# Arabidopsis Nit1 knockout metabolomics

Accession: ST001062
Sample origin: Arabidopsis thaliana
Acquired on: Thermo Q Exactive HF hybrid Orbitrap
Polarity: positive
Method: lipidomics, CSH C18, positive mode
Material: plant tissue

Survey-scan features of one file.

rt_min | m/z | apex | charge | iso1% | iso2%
4.62 | 850.253 | 1.2e6 | - | - | -
4.62 | 589.519 | 7.9e5 | - | - | -
4.62 | 787.581 | 5.9e5 | - | - | -
4.63 | 937.586 | 4.9e6 | 1 | 58 | -
4.63 | 195.895 | 4.1e6 | - | - | -
4.63 | 804.553 | 3.0e6 | 1 | 57 | -
4.63 | 750.564 | 1.8e6 | 1 | 50 | -
4.63 | 689.496 | 1.3e6 | - | - | -
4.63 | 239.658 | 5.3e5 | - | - | -
4.64 | 413.802 | 3.1e6 | 2 | 37 | -
4.64 | 403.771 | 1.3e6 | - | - | -
4.64 | 964.606 | 1.4e6 | - | - | -
4.64 | 712.493 | 7.6e5 | - | - | -
4.65 | 726.506 | 6.3e5 | - | - | -
4.65 | 764.531 | 5.8e5 | - | - | -
4.66 | 826.595 | 4.6e6 | 1 | 44 | -
4.66 | 570.510 | 3.0e6 | 1 | 51 | -
4.66 | 806.532 | 2.7e6 | 1 | 47 | -
4.66 | 339.290 | 1.3e6 | - | - | -
4.66 | 198.647 | 4.7e6 | 2 | 13 | -
4.66 | 198.892 | 3.7e6 | - | - | -
4.66 | 777.553 | 2.9e6 | 1 | 55 | -
4.66 | 821.589 | 2.7e6 | - | - | -
4.66 | 963.604 | 2.5e6 | - | - | -
4.66 | 198.898 | 2.4e6 | - | - | -
4.66 | 137.369 | 1.9e6 | - | - | -
4.66 | 131.163 | 1.5e6 | - | - | -
4.66 | 766.561 | 1.2e6 | - | - | -
4.66 | 137.373 | 1.1e6 | - | - | -
4.66 | 153.872 | 9.8e5 | - | - | -
4.66 | 184.629 | 9.4e5 | - | - | -
4.66 | 632.525 | 8.9e5 | - | - | -
4.66 | 816.512 | 8.1e5 | - | - | -
4.66 | 184.634 | 7.1e5 | - | - | -
4.67 | 743.485 | 1.6e6 | - | - | -
4.67 | 864.657 | 1.1e6 | - | - | -
4.68 | 186.135 | 7.5e5 | - | - | -
4.68 | 179.139 | 7.3e5 | - | - | -
4.69 | 815.506 | 8.1e5 | - | - | -
4.69 | 186.140 | 5.1e5 | - | - | -
4.70 | 695.613 | 5.8e5 | - | - | -
4.70 | 601.520 | 5.4e5 | - | - | -
4.70 | 920.631 | 1.5e6 | 1 | 66 | 10
4.70 | 793.567 | 5.4e5 | - | - | -
4.70 | 852.610 | 5.2e5 | - | - | -
4.71 | 698.500 | 4.2e6 | 1 | 42 | 11
4.71 | 159.031 | 7.9e5 | - | - | -
4.72 | 178.624 | 4.3e6 | - | - | -
4.72 | 573.488 | 3.4e6 | 1 | 37 | -
4.72 | 178.629 | 3.1e6 | - | - | -
4.72 | 178.874 | 1.9e6 | - | - | -
4.72 | 736.491 | 1.8e6 | 1 | 39 | -
4.72 | 178.879 | 1.3e6 | - | - | -
4.72 | 864.620 | 9.4e5 | 1 | 67 | -
4.72 | 769.502 | 7.3e5 | 1 | 57 | -
4.73 | 728.524 | 3.5e6 | 1 | 43 | 11
4.73 | 944.647 | 6.3e5 | - | - | -
4.74 | 214.101 | 1.1e6 | - | - | -
4.75 | 984.663 | 5.0e6 | 1 | 57 | 18
4.75 | 185.127 | 3.3e6 | 2 | 11 | -
4.75 | 185.133 | 2.2e6 | - | - | -
4.75 | 599.503 | 1.8e6 | 1 | 36 | -
4.75 | 185.378 | 1.5e6 | - | - | -
4.75 | 185.383 | 9.3e5 | - | - | -
4.76 | 854.576 | 1.6e6 | 1 | 37 | 20
4.76 | 706.538 | 1.1e6 | 1 | 62 | -
4.76 | 569.436 | 3.3e6 | 1 | 41 | -
4.76 | 577.520 | 3.3e6 | 1 | 35 | -
4.76 | 704.523 | 1.2e6 | 1 | 40 | -
4.76 | 837.549 | 1.1e6 | - | - | -
4.76 | 860.603 | 6.3e5 | 1 | 81 | -
4.77 | 205.086 | 5.1e6 | - | - | -
4.77 | 989.618 | 1.4e6 | 1 | 51 | -
4.78 | 478.390 | 7.2e5 | - | - | -
4.78 | 219.048 | 6.7e5 | - | - | -
4.78 | 233.112 | 5.1e5 | - | - | -
4.78 | 214.080 | 1.3e6 | - | - | -
4.78 | 214.078 | 1.2e6 | - | - | -
4.78 | 641.514 | 1.1e6 | 1 | 40 | -
4.78 | 216.095 | 9.2e5 | - | - | -
4.78 | 200.074 | 6.8e5 | - | - | -
4.79 | 762.504 | 3.1e6 | 1 | 58 | -
4.79 | 461.363 | 9.9e5 | 1 | 37 | -
4.79 | 838.557 | 9.2e5 | 1 | 49 | -
4.79 | 206.090 | 8.0e5 | - | - | -
4.80 | 903.564 | 1.9e6 | 1 | 69 | 18
4.80 | 923.516 | 1.8e6 | 1 | 86 | 39
4.80 | 760.595 | 1.7e6 | 1 | 51 | 16
4.80 | 937.589 | 1.1e6 | 1 | 54 | 20
4.80 | 887.571 | 5.9e5 | 1 | 53 | -
4.81 | 280.163 | 5.3e6 | - | - | -
4.81 | 324.217 | 2.5e6 | 1 | 21 | -
4.81 | 909.539 | 1.4e6 | 1 | 80 | 39
4.81 | 799.534 | 1.3e6 | 1 | 53 | 16
4.81 | 769.488 | 5.6e5 | - | - | -
4.81 | 768.563 | 2.1e6 | 1 | 43 | -
4.81 | 773.519 | 1.9e6 | 1 | 48 | 14
4.81 | 236.168 | 1.7e6 | - | - | -
4.81 | 603.536 | 1.1e6 | - | - | -
4.81 | 395.368 | 1.0e6 | 1 | 33 | -
4.81 | 156.113 | 8.0e5 | - | - | -
4.81 | 603.501 | 7.1e5 | 1 | 59 | -
4.81 | 892.608 | 6.8e5 | 1 | 67 | -
4.81 | 712.492 | 6.7e5 | 1 | 56 | -
4.81 | 673.482 | 6.3e5 | 1 | 45 | -
4.81 | 797.519 | 5.8e5 | 1 | 50 | -
4.82 | 905.508 | 3.5e6 | 1 | 77 | 43
4.82 | 722.556 | 2.6e6 | 1 | 46 | 12
4.82 | 366.264 | 1.2e6 | 1 | 16 | -
4.82 | 300.145 | 9.8e5 | - | - | -
4.82 | 695.464 | 8.1e5 | 1 | 38 | -
4.82 | 436.343 | 6.4e5 | - | - | -
4.83 | 864.588 | 3.6e6 | 1 | 45 | 18
4.83 | 883.538 | 9.9e5 | 1 | 54 | 44
4.83 | 724.490 | 6.4e5 | 1 | 52 | -
4.83 | 761.518 | 5.8e5 | - | - | -
4.83 | 754.537 | 1.8e6 | 1 | 45 | -
4.83 | 301.141 | 1.4e6 | 1 | 22 | -
4.84 | 150.027 | 1.9e6 | - | - | -
4.84 | 183.135 | 6.4e5 | - | - | -
4.86 | 723.519 | 5.2e6 | 1 | 38 | 9
4.86 | 745.500 | 4.2e6 | 1 | 40 | 10
4.86 | 749.518 | 1.2e6 | 1 | 44 | -
4.86 | 944.647 | 6.7e5 | 1 | 63 | -
4.87 | 766.538 | 3.8e6 | 1 | 42 | -
4.87 | 613.266 | 3.6e6 | 1 | 44 | 9
4.87 | 908.632 | 3.2e6 | 1 | 48 | 14
4.87 | 891.564 | 3.0e6 | 1 | 60 | -
4.87 | 913.588 | 2.7e6 | 1 | 51 | 14
4.87 | 792.554 | 2.4e6 | 1 | 46 | -
4.87 | 192.639 | 9.3e5 | - | - | -
4.87 | 695.614 | 9.0e5 | 1 | 50 | -
4.87 | 350.255 | 7.0e5 | 1 | 14 | 28
4.87 | 920.562 | 5.7e5 | - | - | -
4.87 | 192.645 | 5.6e5 | - | - | -
4.87 | 209.081 | 5.2e5 | - | - | -
4.88 | 416.365 | 1.0e6 | 1 | 31 | -
4.88 | 242.121 | 5.3e5 | - | - | -
4.89 | 425.802 | 2.7e6 | 2 | 46 | -
4.89 | 604.495 | 2.0e6 | 1 | 30 | -
4.89 | 885.548 | 9.6e5 | 1 | 71 | -
4.89 | 869.543 | 8.5e5 | 1 | 73 | 47
4.89 | 800.656 | 7.8e5 | - | - | -
4.89 | 893.570 | 6.1e5 | - | - | -
4.89 | 228.105 | 5.6e5 | - | - | -
4.89 | 605.516 | 5.2e5 | 1 | 51 | -
4.90 | 603.535 | 4.6e6 | 1 | 46 | 10
4.90 | 880.592 | 4.1e6 | 1 | 54 | 14
4.90 | 863.565 | 1.8e6 | 1 | 48 | 19
4.90 | 429.373 | 1.1e6 | - | - | -
4.91 | 791.529 | 1.4e6 | 1 | 45 | -
4.91 | 816.651 | 1.4e6 | 1 | 57 | 24
4.91 | 728.525 | 1.3e6 | - | - | -
4.91 | 765.619 | 1.2e6 | 1 | 63 | -
4.91 | 784.549 | 1.1e6 | 1 | 43 | -
4.91 | 919.559 | 8.5e5 | - | - | -
4.92 | 771.515 | 5.4e6 | 1 | 49 | 12
4.92 | 808.594 | 3.3e6 | 1 | 50 | 27
4.92 | 747.609 | 2.7e6 | 1 | 51 | 25
4.92 | 794.590 | 1.5e6 | 1 | 49 | -
4.92 | 775.534 | 1.2e6 | 1 | 41 | -
4.92 | 813.550 | 1.1e6 | - | - | -
4.92 | 972.664 | 8.8e5 | 1 | 53 | 33
4.92 | 977.618 | 6.5e5 | 1 | 86 | -
4.92 | 629.515 | 5.9e5 | - | - | -
4.92 | 740.521 | 5.9e5 | - | - | -
4.93 | 744.564 | 4.0e6 | 1 | 46 | 13
4.93 | 404.778 | 2.5e6 | 2 | 56 | -
4.93 | 808.549 | 2.3e6 | 1 | 54 | -
4.93 | 903.564 | 1.2e6 | - | - | -
4.93 | 572.525 | 1.1e6 | 1 | 35 | -
4.93 | 281.165 | 5.8e5 | - | - | -
4.94 | 563.503 | 1.8e6 | 1 | 36 | -
4.94 | 717.527 | 5.3e5 | - | - | -
4.95 | 752.546 | 1.4e6 | 1 | 58 | -
4.95 | 769.562 | 1.6e6 | 2 | 86 | -
4.95 | 304.211 | 9.5e5 | - | - | -
4.96 | 190.146 | 1.7e6 | - | - | -
4.96 | 764.337 | 1.5e6 | - | - | -
4.97 | 215.088 | 7.3e5 | - | - | -
4.98 | 760.495 | 1.7e6 | - | - | -
4.98 | 125.000 | 1.4e6 | - | - | -
4.98 | 752.869 | 1.4e6 | - | - | -
4.98 | 311.259 | 1.1e6 | - | - | -
4.98 | 184.074 | 3.5e6 | - | - | -
4.98 | 752.838 | 1.3e6 | - | - | -
4.98 | 233.915 | 5.5e5 | - | - | -
4.99 | 233.657 | 1.3e6 | - | - | -
4.99 | 233.665 | 8.4e5 | - | - | -
5.01 | 788.544 | 5.1e6 | 1 | 57 | 17
5.01 | 593.515 | 2.4e6 | 1 | 42 | -
5.01 | 263.237 | 1.5e6 | - | - | -
5.01 | 782.565 | 1.4e6 | - | - | -
5.01 | 233.908 | 9.0e5 | - | - | -
5.01 | 339.290 | 1.5e6 | - | - | -
5.02 | 719.588 | 1.4e6 | 1 | 20 | -
5.02 | 900.633 | 1.3e6 | 1 | 40 | -
5.02 | 887.495 | 6.7e5 | - | - | -
5.03 | 747.608 | 1.1e6 | 1 | 57 | -
5.03 | 536.165 | 1.1e6 | - | - | -
